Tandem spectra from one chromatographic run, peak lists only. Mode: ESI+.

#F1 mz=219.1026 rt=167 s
Product m/z | rel_int
219.1028 | 100
189.0938 | 39
174.0699 | 26
183.1405 | 17
169.0647 | 15
159.0802 | 12
208.0887 | 11
77.9971 | 11
115.9960 | 10
187.0837 | 10

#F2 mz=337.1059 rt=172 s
Product m/z | rel_int
337.1057 | 100
121.0427 | 15
290.1672 | 13
319.1623 | 12
109.0635 | 11
317.1620 | 11
189.0932 | 10
319.2058 | 9
185.1098 | 8
335.1677 | 8

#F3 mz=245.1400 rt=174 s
Product m/z | rel_int
245.1392 | 100
227.1295 | 39
125.0970 | 36
95.0874 | 30
107.0550 | 29
191.1067 | 28
181.1246 | 24
97.1023 | 24
99.0809 | 23
210.1172 | 23

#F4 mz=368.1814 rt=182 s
Product m/z | rel_int
236.1409 | 100
218.1315 | 33
237.1455 | 30
161.0968 | 17
313.1612 | 15
366.1444 | 14
239.1332 | 13
333.2029 | 13
151.0039 | 12
351.2205 | 12

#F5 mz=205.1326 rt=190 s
Product m/z | rel_int
205.1327 | 100
178.1232 | 15
189.1131 | 14
171.1062 | 12
152.0759 | 9
81.8696 | 9
187.1325 | 9
169.0910 | 9
105.0327 | 9
136.0557 | 8

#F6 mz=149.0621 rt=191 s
Product m/z | rel_int
149.0618 | 100
105.0350 | 14
106.0376 | 4
103.0902 | 4
138.0689 | 4
141.8717 | 2
107.0306 | 2
84.9633 | 2

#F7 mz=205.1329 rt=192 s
Product m/z | rel_int
205.1334 | 100
189.1154 | 21
178.1249 | 17
171.1066 | 13
160.9863 | 12
181.0917 | 11
176.0791 | 9
161.0947 | 9
195.0496 | 9
187.1361 | 8

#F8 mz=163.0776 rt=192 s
Product m/z | rel_int
163.0773 | 100
105.0355 | 38
134.0645 | 13
143.0556 | 12
77.0522 | 11
135.0837 | 10
106.0376 | 10
99.0436 | 10
131.0490 | 10
143.9963 | 10

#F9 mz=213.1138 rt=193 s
Product m/z | rel_int
150.0654 | 100
149.0621 | 30
106.0383 | 22
151.0681 | 15
105.0347 | 12
213.1143 | 4

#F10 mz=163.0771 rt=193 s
Product m/z | rel_int
163.0764 | 100
100.9925 | 25
145.1001 | 22
105.0371 | 20
106.0394 | 20
93.0726 | 17
135.1134 | 13
134.9748 | 12
140.0070 | 10
129.8331 | 10

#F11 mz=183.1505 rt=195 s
Product m/z | rel_int
183.1519 | 100
156.1416 | 68
157.1434 | 25
123.0812 | 23
109.0701 | 19
165.1245 | 17
80.9421 | 17
123.0416 | 16
105.0751 | 16
159.9732 | 15

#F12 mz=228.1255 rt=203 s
Product m/z | rel_int
149.0623 | 100
211.0977 | 35
105.0348 | 27
209.1565 | 11
150.0649 | 9
127.0760 | 8
210.1619 | 5
127.1124 | 5
107.0860 | 5
191.1471 | 5

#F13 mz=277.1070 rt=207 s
Product m/z | rel_int
277.1078 | 100
232.1676 | 8
267.0842 | 4
135.0813 | 3
223.1703 | 3
259.1937 | 3
225.1517 | 3
99.0443 | 3
129.0734 | 2
238.0682 | 2

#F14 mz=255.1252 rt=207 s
Product m/z | rel_int
149.0617 | 100
105.0353 | 19
169.0885 | 16
141.0913 | 12
163.0762 | 11
219.1386 | 10
139.0768 | 10
237.1468 | 9
150.0662 | 8
221.1234 | 6

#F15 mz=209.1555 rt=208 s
Product m/z | rel_int
149.0617 | 100
105.0353 | 22
209.1565 | 11
133.1042 | 5
99.0465 | 4
153.0936 | 4
191.1456 | 4
127.0771 | 4
109.1037 | 4
99.0816 | 3

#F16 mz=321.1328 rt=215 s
Product m/z | rel_int
321.1321 | 100
285.2056 | 16
305.1779 | 11
95.0517 | 11
93.0708 | 10
115.0775 | 10
123.0763 | 10
245.1187 | 10
163.0770 | 9
203.1484 | 9

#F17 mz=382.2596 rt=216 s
Product m/z | rel_int
382.2603 | 100
290.2109 | 20
215.1338 | 18
365.2064 | 16
364.1922 | 16
308.2208 | 16
262.2190 | 13
109.0644 | 13
95.0496 | 12
89.0589 | 11

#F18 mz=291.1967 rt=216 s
Product m/z | rel_int
183.1032 | 100
274.1865 | 86
145.1025 | 83
268.1036 | 80
99.0454 | 73
137.0977 | 67
105.0713 | 66
153.0874 | 61
133.0694 | 57
151.1142 | 53

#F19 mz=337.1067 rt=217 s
Product m/z | rel_int
337.1079 | 100
335.1798 | 18
317.1174 | 15
335.1457 | 10
301.1840 | 5
226.1371 | 5
290.1857 | 5
319.1908 | 4
276.2004 | 4
321.1680 | 4

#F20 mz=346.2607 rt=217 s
Product m/z | rel_int
346.2621 | 100
163.0771 | 21
155.1075 | 20
173.1202 | 16
139.1125 | 15
233.1578 | 15
121.1026 | 15
125.0602 | 14
313.1652 | 12
183.1048 | 12

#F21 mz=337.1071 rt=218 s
Product m/z | rel_int
337.1066 | 100
93.0711 | 9
335.1818 | 9
303.1734 | 7
176.0733 | 7
165.0905 | 7
211.0998 | 6
109.0659 | 6
185.0420 | 5
123.0799 | 5

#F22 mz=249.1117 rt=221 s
Product m/z | rel_int
249.1106 | 100
172.0895 | 23
233.1614 | 23
157.0878 | 19
177.0560 | 18
210.0781 | 18
231.1171 | 18
136.0532 | 18
147.1208 | 18
164.0623 | 18

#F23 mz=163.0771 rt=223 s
Product m/z | rel_int
163.0780 | 100
145.1049 | 65
105.0345 | 65
135.1204 | 44
133.8916 | 38
106.0353 | 32
133.0580 | 29
93.0765 | 28
136.0394 | 27
127.0913 | 25

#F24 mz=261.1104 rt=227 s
Product m/z | rel_int
261.1130 | 100
227.1691 | 34
149.0966 | 33
209.1550 | 30
191.0609 | 24
151.0820 | 22
94.0744 | 21
225.1505 | 21
176.0680 | 20
187.1464 | 20

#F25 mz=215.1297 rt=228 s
Product m/z | rel_int
215.1286 | 100
133.1028 | 94
197.1249 | 35
109.0993 | 33
206.1062 | 33
100.0845 | 32
203.1036 | 30
161.1016 | 30
152.0068 | 29
174.0610 | 29

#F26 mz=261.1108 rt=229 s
Product m/z | rel_int
261.1114 | 100
225.1559 | 24
227.1669 | 17
209.1538 | 14
232.1301 | 14
145.1190 | 14
167.1059 | 13
207.1374 | 13
143.0906 | 13
215.8416 | 13

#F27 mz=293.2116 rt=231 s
Product m/z | rel_int
179.1124 | 100
259.2081 | 95
191.1096 | 92
110.1102 | 90
275.2032 | 90
125.0604 | 89
160.9938 | 89
95.0845 | 87
188.1512 | 87
259.1652 | 86

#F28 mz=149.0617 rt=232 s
Product m/z | rel_int
149.0622 | 100
105.0360 | 21
106.0408 | 4
130.1098 | 3
130.0917 | 2
146.0573 | 2
141.9947 | 2
103.0477 | 2
106.1296 | 2
123.8782 | 2

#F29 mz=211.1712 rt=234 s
Product m/z | rel_int
149.0613 | 100
105.0349 | 26
135.1179 | 11
150.0642 | 11
175.1508 | 7
211.1691 | 5
193.1616 | 4
107.0891 | 4
136.1230 | 4
93.0723 | 4

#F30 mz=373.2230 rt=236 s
Product m/z | rel_int
373.2246 | 100
149.0623 | 99
355.2093 | 87
95.0487 | 67
111.0798 | 67
189.1168 | 66
167.1044 | 54
355.2431 | 49
223.1098 | 47
252.0919 | 46

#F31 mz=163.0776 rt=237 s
Product m/z | rel_int
163.0777 | 100
105.0352 | 61
106.0365 | 8
130.0461 | 4
85.0327 | 3
110.0602 | 3
131.0818 | 3
125.9865 | 2
157.0404 | 2
154.0184 | 2

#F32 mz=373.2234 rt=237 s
Product m/z | rel_int
373.2252 | 100
245.1375 | 84
125.0952 | 70
355.2112 | 67
321.2369 | 62
221.1555 | 61
129.0930 | 55
213.1125 | 54
132.1045 | 53
339.2232 | 49

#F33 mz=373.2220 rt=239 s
Product m/z | rel_int
183.1063 | 100
165.0963 | 77
309.2025 | 60
239.0655 | 60
269.1133 | 60
266.1183 | 59
184.0721 | 57
95.0855 | 56
190.1716 | 55
355.2218 | 55

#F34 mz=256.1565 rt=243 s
Product m/z | rel_int
163.0775 | 100
105.0356 | 23
239.1313 | 20
164.0809 | 12
240.1331 | 7
117.0919 | 2

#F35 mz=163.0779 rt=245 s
Product m/z | rel_int
163.0779 | 100
105.0353 | 61
106.0385 | 4

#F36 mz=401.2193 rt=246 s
Product m/z | rel_int
401.2186 | 100
227.1302 | 19
189.1172 | 18
157.0890 | 18
149.0610 | 16
399.3090 | 16
258.1086 | 15
111.0813 | 14
385.2215 | 14
245.1411 | 13

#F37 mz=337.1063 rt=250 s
Product m/z | rel_int
337.1073 | 100
335.2252 | 16
303.1612 | 11
290.1753 | 9
139.1147 | 9
319.1502 | 9
236.0969 | 9
151.1360 | 7
331.1303 | 7
326.6612 | 7

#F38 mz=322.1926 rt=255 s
Product m/z | rel_int
322.1938 | 100
160.1133 | 61
136.0773 | 39
139.0772 | 14
304.1957 | 12
109.1010 | 12
219.1391 | 12
161.1119 | 11
171.0403 | 10
305.2157 | 10

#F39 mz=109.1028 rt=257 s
Product m/z | rel_int
109.1023 | 100
87.0036 | 15
77.9955 | 15

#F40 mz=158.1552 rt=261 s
Product m/z | rel_int
158.1547 | 100
102.0922 | 10
141.0926 | 7
81.0728 | 7
111.1284 | 6
113.0964 | 6
115.0837 | 6
139.0773 | 5
115.0347 | 4
139.0512 | 4

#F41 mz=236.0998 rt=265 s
Product m/z | rel_int
236.1019 | 100
125.0970 | 70
227.0608 | 69
163.0730 | 52
95.1011 | 50
204.8785 | 49
219.1557 | 47
183.0386 | 45
99.0909 | 44
213.0968 | 44

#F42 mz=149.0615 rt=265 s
Product m/z | rel_int
149.0607 | 100
105.0355 | 17
96.9595 | 3
140.1624 | 2
131.0888 | 2
106.0407 | 2
108.9557 | 2
111.0154 | 2
133.0993 | 2
144.9925 | 2

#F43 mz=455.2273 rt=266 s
Product m/z | rel_int
455.2261 | 100
453.2456 | 13
419.2869 | 10
453.2769 | 9
97.0652 | 8
161.0945 | 8
261.1107 | 7
305.1720 | 7
268.1200 | 6
441.2533 | 6

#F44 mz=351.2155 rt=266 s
Product m/z | rel_int
351.2140 | 100
349.1960 | 26
151.1164 | 19
95.0873 | 19
183.1039 | 16
307.1740 | 15
193.0722 | 14
101.0596 | 13
144.0986 | 13
133.1062 | 13

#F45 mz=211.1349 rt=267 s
Product m/z | rel_int
149.0617 | 100
105.0344 | 37
211.1349 | 21
193.1232 | 11
150.0634 | 10
111.0476 | 6
195.1152 | 5
175.1147 | 4
121.1017 | 4
106.0371 | 3

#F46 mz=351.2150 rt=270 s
Product m/z | rel_int
351.2152 | 100
349.2007 | 22
93.0726 | 15
209.1484 | 12
335.2199 | 12
342.1483 | 12
311.1176 | 11
349.1645 | 11
162.0925 | 11
289.1465 | 11

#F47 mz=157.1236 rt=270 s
Product m/z | rel_int
157.1260 | 100
139.1105 | 47
121.0294 | 34
116.9809 | 33
112.0882 | 29
95.0836 | 28
132.8722 | 28
110.1061 | 27
111.1242 | 27
131.0591 | 24

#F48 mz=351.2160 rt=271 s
Product m/z | rel_int
351.2170 | 100
125.0980 | 18
291.1605 | 16
315.1915 | 13
247.1708 | 12
122.0706 | 12
349.2050 | 12
254.2145 | 12
183.1337 | 12
244.0847 | 12

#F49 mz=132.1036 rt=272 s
Product m/z | rel_int
132.1028 | 100
86.0977 | 62
91.9237 | 15

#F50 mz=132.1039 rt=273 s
Product m/z | rel_int
132.1045 | 100
86.0976 | 59
113.9650 | 23
101.0217 | 17

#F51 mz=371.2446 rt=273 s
Product m/z | rel_int
371.2419 | 100
203.1411 | 73
229.1492 | 67
132.1072 | 58
226.0444 | 58
139.1172 | 57
80.0524 | 56
202.0942 | 52
210.1101 | 52
342.6757 | 51

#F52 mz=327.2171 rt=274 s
Product m/z | rel_int
309.2084 | 100
293.2155 | 81
273.1833 | 81
311.2242 | 70
93.0703 | 69
143.1078 | 66
111.0490 | 61
155.1070 | 58
137.1034 | 55
167.1080 | 54

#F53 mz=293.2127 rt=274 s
Product m/z | rel_int
275.2008 | 100
293.2163 | 63
121.1034 | 53
217.1263 | 52
175.1117 | 50
149.0951 | 46
163.1128 | 42
277.1826 | 38
277.2162 | 37
186.0931 | 36

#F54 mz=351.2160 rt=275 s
Product m/z | rel_int
351.2172 | 100
349.1967 | 73
228.1142 | 36
243.1496 | 33
257.0719 | 27
293.1646 | 27
309.1577 | 27
325.7136 | 26
250.1142 | 26
170.0617 | 25

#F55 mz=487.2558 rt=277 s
Product m/z | rel_int
485.1233 | 100
469.2455 | 71
267.1570 | 70
261.1104 | 47
261.1404 | 42
297.1747 | 39
227.1293 | 37
263.1083 | 36
125.0988 | 35
171.1013 | 34

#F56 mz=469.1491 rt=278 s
Product m/z | rel_int
469.1486 | 100
245.0804 | 54
261.1110 | 12
246.0835 | 7
467.2533 | 4
155.1087 | 3
233.0807 | 3
262.1203 | 3
141.0918 | 3
299.2012 | 2

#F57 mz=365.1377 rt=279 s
Product m/z | rel_int
365.1374 | 100
180.9890 | 21
209.1186 | 19
363.2589 | 18
107.0882 | 17
237.0542 | 14
162.9832 | 13
249.1533 | 13
235.1360 | 12
264.1640 | 12

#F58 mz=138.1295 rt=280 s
Product m/z | rel_int
138.1299 | 100
96.0802 | 50
122.1070 | 43
93.0748 | 42
111.0805 | 37
95.0858 | 37
108.0820 | 37
123.1272 | 37
105.0736 | 36
110.0980 | 34

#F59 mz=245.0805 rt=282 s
Product m/z | rel_int
245.0817 | 100
95.0508 | 18
85.0687 | 14
171.1055 | 14
211.0766 | 14
229.0882 | 13
131.0890 | 12
209.1604 | 12
211.1336 | 12
243.1653 | 12

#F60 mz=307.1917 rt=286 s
Product m/z | rel_int
163.0747 | 100
289.1808 | 95
151.1116 | 84
307.1942 | 82
273.1915 | 78
165.0979 | 69
289.2120 | 68
277.1179 | 64
205.1235 | 62
193.1235 | 57

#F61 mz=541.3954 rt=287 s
Product m/z | rel_int
523.3620 | 100
227.1605 | 96
509.3096 | 81
125.1026 | 77
117.0931 | 68
539.3249 | 67
539.2002 | 66
193.1633 | 65
199.1183 | 65
127.0788 | 64

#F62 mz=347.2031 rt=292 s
Product m/z | rel_int
347.2045 | 100
148.0882 | 73
120.0828 | 58
124.0767 | 27
311.2236 | 17
136.0771 | 13
313.2007 | 12
149.0938 | 11
125.0824 | 11
188.0997 | 11

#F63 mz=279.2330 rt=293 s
Product m/z | rel_int
279.2351 | 100
261.1837 | 26
91.0543 | 24
263.1724 | 24
137.1313 | 23
175.1529 | 23
131.0797 | 17
193.1219 | 17
183.0836 | 16
124.1206 | 16

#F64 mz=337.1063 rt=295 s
Product m/z | rel_int
337.1074 | 100
335.2256 | 10
317.2041 | 5
173.0958 | 5
182.8451 | 5
227.1544 | 4
149.0937 | 4
79.0559 | 4
308.0993 | 4
108.0963 | 4

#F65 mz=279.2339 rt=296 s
Product m/z | rel_int
279.2344 | 100
137.1336 | 64
127.1121 | 57
233.1350 | 55
109.1020 | 50
121.1006 | 43
191.0896 | 34
105.0704 | 33
209.1544 | 33
107.0867 | 30

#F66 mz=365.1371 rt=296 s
Product m/z | rel_int
365.1376 | 100
247.1436 | 43
135.0216 | 34
307.1681 | 33
267.1622 | 25
95.0882 | 20
331.2184 | 20
329.1665 | 19
99.0494 | 17
171.0429 | 17

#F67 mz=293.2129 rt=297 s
Product m/z | rel_int
293.2128 | 100
275.2040 | 81
177.1663 | 75
277.2130 | 58
175.1037 | 53
107.0523 | 46
209.1173 | 40
135.1230 | 38
276.2038 | 36
159.1127 | 35

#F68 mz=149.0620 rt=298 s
Product m/z | rel_int
149.0618 | 100
105.0362 | 33
130.0624 | 6
106.0406 | 5
93.0748 | 5
76.0557 | 5
105.0553 | 4
136.1626 | 4
145.0862 | 4
124.9027 | 4

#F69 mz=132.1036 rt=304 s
Product m/z | rel_int
132.1036 | 100
86.0972 | 85
82.1127 | 19
86.0072 | 16

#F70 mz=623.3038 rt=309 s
Product m/z | rel_int
623.3038 | 100
621.4126 | 14
437.2137 | 11
435.1986 | 9
209.0797 | 8
436.2035 | 8
227.1275 | 8
107.0901 | 7
245.1404 | 7
621.3442 | 6

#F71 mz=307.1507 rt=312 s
Product m/z | rel_int
245.0710 | 100
291.1980 | 77
307.1474 | 77
125.0971 | 59
263.0810 | 51
171.0379 | 43
107.0840 | 31
171.1055 | 31
157.1005 | 30
269.1824 | 30

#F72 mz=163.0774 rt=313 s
Product m/z | rel_int
163.0765 | 100
105.0341 | 64
135.0465 | 18
117.0757 | 16
106.0394 | 4
141.9330 | 4

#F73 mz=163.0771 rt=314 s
Product m/z | rel_int
163.0765 | 100
105.0342 | 87
106.0577 | 20
128.0183 | 20
119.0865 | 14
105.0121 | 12
116.0839 | 10
142.0630 | 8
104.0285 | 2

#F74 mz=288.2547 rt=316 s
Product m/z | rel_int
106.0872 | 100
288.2547 | 97
227.1989 | 31
88.0794 | 21
268.2594 | 14
269.2690 | 11
223.2168 | 10
228.2037 | 10
241.2190 | 9
175.8072 | 9

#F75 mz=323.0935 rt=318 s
Product m/z | rel_int
323.0920 | 100
176.0447 | 34
321.1383 | 26
321.1659 | 24
133.0356 | 24
177.0488 | 20
259.1161 | 19
278.1130 | 14
95.0641 | 14
175.0751 | 14

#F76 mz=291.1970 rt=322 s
Product m/z | rel_int
291.2005 | 100
244.1797 | 66
134.1080 | 47
149.0975 | 46
178.1343 | 45
217.1291 | 44
209.1947 | 44
255.1916 | 43
95.0856 | 40
179.1040 | 40

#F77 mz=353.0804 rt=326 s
Product m/z | rel_int
353.0814 | 100
105.0335 | 15
248.1283 | 14
130.8615 | 14
317.2207 | 12
165.1301 | 11
349.3128 | 10
229.1514 | 10
161.1304 | 10
197.1401 | 10

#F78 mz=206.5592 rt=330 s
Product m/z | rel_int
195.0513 | 100
105.0361 | 96
160.9965 | 49
197.0131 | 40
106.0334 | 32
179.0057 | 28
196.0474 | 21
111.0804 | 21
105.0776 | 18
157.0208 | 18

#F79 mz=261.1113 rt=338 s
Product m/z | rel_int
261.1113 | 100
259.2801 | 10
226.1575 | 7
207.1379 | 6
191.0196 | 6
91.9426 | 6
127.1091 | 5
243.1898 | 5
217.1512 | 5
165.0925 | 5

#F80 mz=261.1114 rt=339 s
Product m/z | rel_int
261.1120 | 100
227.0285 | 13
139.1123 | 11
235.1996 | 11
244.1360 | 11
109.1051 | 11
143.9411 | 10
209.1112 | 10
227.1609 | 10
245.2212 | 10

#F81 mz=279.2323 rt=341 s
Product m/z | rel_int
279.2343 | 100
95.0468 | 26
233.1306 | 25
95.0875 | 24
243.2145 | 24
205.1006 | 22
245.2244 | 21
93.0880 | 20
105.0705 | 20
91.0623 | 18

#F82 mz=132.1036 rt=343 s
Product m/z | rel_int
132.1034 | 100
86.0978 | 84
130.1620 | 15
113.0607 | 12
93.0824 | 11
85.0310 | 11
101.0197 | 2

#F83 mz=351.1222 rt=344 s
Product m/z | rel_int
351.1219 | 100
335.2870 | 15
133.0879 | 9
221.1016 | 8
213.1668 | 8
320.1554 | 8
141.1291 | 7
263.1246 | 7
123.1183 | 7
127.1138 | 7

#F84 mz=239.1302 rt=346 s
Product m/z | rel_int
163.0777 | 100
105.0361 | 25
164.0804 | 18
109.1058 | 11
239.1328 | 9
203.1820 | 8
182.1683 | 7
206.1637 | 7
117.0947 | 7
98.9762 | 7

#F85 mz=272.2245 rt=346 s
Product m/z | rel_int
90.0569 | 100
272.2231 | 47
183.1763 | 19
219.2129 | 10
255.2340 | 10
109.1033 | 9
91.0610 | 8
237.2241 | 7
123.0851 | 6
143.1091 | 5

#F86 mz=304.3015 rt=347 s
Product m/z | rel_int
304.3023 | 100
212.2372 | 19
91.0553 | 17
143.1149 | 7
181.1958 | 4
213.2466 | 4
95.0876 | 4
284.1993 | 4
102.0934 | 4
235.1480 | 4

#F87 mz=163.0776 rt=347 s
Product m/z | rel_int
163.0769 | 100
105.0356 | 86
119.0498 | 21
108.0406 | 20
87.0500 | 20
103.0295 | 18
121.0646 | 18
106.0395 | 15
91.0643 | 14
106.8578 | 14

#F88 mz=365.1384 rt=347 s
Product m/z | rel_int
365.1378 | 100
205.1234 | 48
323.1821 | 15
155.1075 | 14
347.2583 | 14
363.1677 | 14
95.0953 | 14
207.0983 | 14
125.0970 | 13
334.1952 | 13

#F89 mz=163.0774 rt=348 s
Product m/z | rel_int
163.0772 | 100
105.0349 | 61
136.0790 | 11
92.0630 | 9
150.8699 | 6
152.9869 | 4

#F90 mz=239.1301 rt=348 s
Product m/z | rel_int
163.0778 | 100
105.0353 | 53
164.0823 | 13
117.0929 | 13
123.0434 | 11
123.1184 | 9
188.1135 | 8
207.0556 | 7
200.1182 | 6
106.0385 | 6

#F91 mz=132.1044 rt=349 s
Product m/z | rel_int
132.1033 | 100
86.0973 | 78
87.0983 | 28
130.1598 | 14
113.9651 | 9
94.9075 | 8
95.0838 | 4

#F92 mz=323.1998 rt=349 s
Product m/z | rel_int
137.0022 | 100
323.2005 | 38
211.0750 | 34
267.1370 | 24
193.0665 | 19
155.0113 | 13
109.0060 | 10
251.0720 | 6
223.0776 | 6
249.1246 | 5

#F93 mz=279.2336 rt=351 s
Product m/z | rel_int
251.0731 | 100
223.0750 | 86
179.0884 | 84
117.0700 | 78
165.0731 | 68
109.0637 | 58
218.1086 | 50
109.1011 | 47
83.0864 | 45
201.0527 | 45

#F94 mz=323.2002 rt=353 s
Product m/z | rel_int
137.0026 | 100
206.1561 | 76
155.0111 | 67
211.0739 | 63
323.2041 | 59
136.0765 | 56
267.1364 | 52
307.1894 | 49
321.2438 | 47
121.1017 | 44

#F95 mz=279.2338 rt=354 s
Product m/z | rel_int
279.2348 | 100
191.1409 | 39
138.1355 | 32
173.1326 | 32
261.2203 | 29
93.0696 | 28
167.1100 | 26
223.1724 | 25
117.0692 | 25
218.1115 | 25

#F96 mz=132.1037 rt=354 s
Product m/z | rel_int
132.1035 | 100
86.0967 | 91
86.0330 | 18

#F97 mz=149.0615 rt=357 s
Product m/z | rel_int
149.0615 | 100
105.0348 | 16
110.1311 | 4
143.8242 | 4
86.0254 | 4
92.0094 | 4
143.0600 | 3
107.9784 | 3
106.0393 | 3
130.9612 | 2

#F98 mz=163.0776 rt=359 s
Product m/z | rel_int
163.0775 | 100
105.0350 | 65
106.0384 | 6
137.9659 | 5
91.0567 | 4
146.0260 | 4
105.0585 | 4
103.8524 | 4
78.9552 | 3
121.9344 | 3

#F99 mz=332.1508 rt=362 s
Product m/z | rel_int
149.0617 | 100
150.0647 | 16
105.0348 | 13
315.1285 | 6
330.1627 | 3
249.2157 | 3
150.0943 | 3
163.0811 | 3
281.1612 | 3
95.0845 | 3

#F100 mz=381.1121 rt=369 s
Product m/z | rel_int
381.1104 | 100
363.3137 | 23
151.1172 | 11
106.0403 | 9
361.2343 | 8
148.0822 | 8
259.1828 | 8
95.0895 | 8
377.1841 | 7
217.1935 | 7

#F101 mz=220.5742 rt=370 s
Product m/z | rel_int
105.0346 | 100
209.0684 | 53
163.0779 | 32
106.0379 | 31
179.0033 | 27
197.0128 | 22
123.1181 | 19
215.0204 | 18
218.0739 | 18
160.9916 | 15

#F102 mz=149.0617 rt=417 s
Product m/z | rel_int
149.0618 | 100
105.0363 | 30
104.0573 | 5
90.9791 | 3

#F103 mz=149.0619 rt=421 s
Product m/z | rel_int
149.0608 | 100
105.0337 | 27
110.0878 | 9
116.9728 | 8
106.0357 | 7
103.0399 | 6

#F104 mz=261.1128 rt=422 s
Product m/z | rel_int
261.1125 | 100
162.9904 | 11
246.0386 | 10
174.9523 | 9
160.9917 | 9
119.0850 | 8
196.9677 | 8
225.1077 | 7
145.1726 | 7
235.2586 | 7

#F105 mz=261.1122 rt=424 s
Product m/z | rel_int
261.1124 | 100
143.1319 | 15
101.0619 | 14
259.1835 | 11
207.1436 | 11
161.0596 | 11
217.1472 | 10
227.1610 | 10
249.1568 | 10
107.0924 | 9

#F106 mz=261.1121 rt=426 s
Product m/z | rel_int
261.1116 | 100
227.1682 | 11
243.1624 | 7
151.1070 | 6
211.0508 | 6
196.2259 | 6
152.9944 | 6
111.9160 | 5
207.1457 | 5
201.9221 | 5

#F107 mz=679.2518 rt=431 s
Product m/z | rel_int
365.1376 | 100
337.1045 | 61
677.4827 | 49
366.1387 | 28
338.1074 | 12
365.2491 | 5
233.0737 | 4
355.9719 | 4
367.1393 | 4
229.1572 | 4

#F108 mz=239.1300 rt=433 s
Product m/z | rel_int
163.0774 | 100
105.0352 | 29
194.1648 | 10
127.0846 | 10
176.1342 | 9
151.0945 | 9
117.0902 | 8
202.1308 | 8
164.0848 | 7
222.1550 | 7

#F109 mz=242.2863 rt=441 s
Product m/z | rel_int
242.2856 | 100
93.0710 | 12
103.0770 | 12
99.0476 | 12
105.0410 | 12
149.1057 | 12
135.1207 | 11
214.2626 | 10
165.0777 | 10
225.1102 | 10

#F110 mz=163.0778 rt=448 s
Product m/z | rel_int
163.0776 | 100
105.0354 | 28
93.0677 | 27
101.1016 | 25
154.9847 | 16
87.9146 | 14

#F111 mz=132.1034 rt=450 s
Product m/z | rel_int
132.1026 | 100
86.0981 | 46
116.9747 | 17
112.0201 | 13
111.0218 | 12
97.0300 | 10
124.9647 | 9
115.9600 | 8
130.1597 | 8
117.9614 | 7

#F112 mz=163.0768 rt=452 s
Product m/z | rel_int
163.0778 | 100
105.0336 | 96
126.9702 | 18
135.0788 | 16
131.0500 | 16
127.0374 | 14
114.9622 | 14
145.9465 | 13
148.9687 | 10

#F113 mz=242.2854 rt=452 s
Product m/z | rel_int
242.2870 | 100
181.0137 | 13
204.2131 | 12
168.1486 | 11
155.1083 | 10
98.0704 | 10
143.1099 | 10
106.0352 | 9
215.2612 | 9
126.0981 | 8

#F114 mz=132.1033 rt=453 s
Product m/z | rel_int
132.1029 | 100
86.0984 | 58
111.0210 | 49
110.0185 | 28
117.9655 | 14
112.0177 | 14
97.0103 | 14
87.1037 | 12
113.0182 | 12
113.9690 | 12

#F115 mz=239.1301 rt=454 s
Product m/z | rel_int
163.0757 | 100
105.0343 | 74
117.0951 | 53
133.1040 | 32
164.0778 | 31
97.0672 | 26
239.1263 | 23
85.0989 | 21
123.0675 | 21
201.0048 | 20

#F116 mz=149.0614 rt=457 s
Product m/z | rel_int
149.0615 | 100
105.0342 | 41
141.0415 | 8
132.1035 | 7
94.0456 | 7
116.9746 | 7

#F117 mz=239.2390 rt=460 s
Product m/z | rel_int
163.0760 | 100
95.0869 | 65
85.1032 | 59
105.0344 | 52
109.1031 | 37
81.0713 | 33
164.0839 | 28
83.0864 | 25
239.2404 | 22
123.1172 | 20

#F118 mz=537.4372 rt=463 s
Product m/z | rel_int
537.4357 | 100
133.0887 | 79
327.2123 | 26
177.1163 | 24
533.3547 | 24
337.1054 | 24
283.2671 | 23
89.0601 | 23
494.3347 | 19
227.1355 | 17

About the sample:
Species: Homo sapiens
Acquired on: maXis
Preparation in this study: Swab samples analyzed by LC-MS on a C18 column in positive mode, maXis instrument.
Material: skin swab, foot
Method: C18 column, positive mode, maXis
Dataset: Surferbiome London
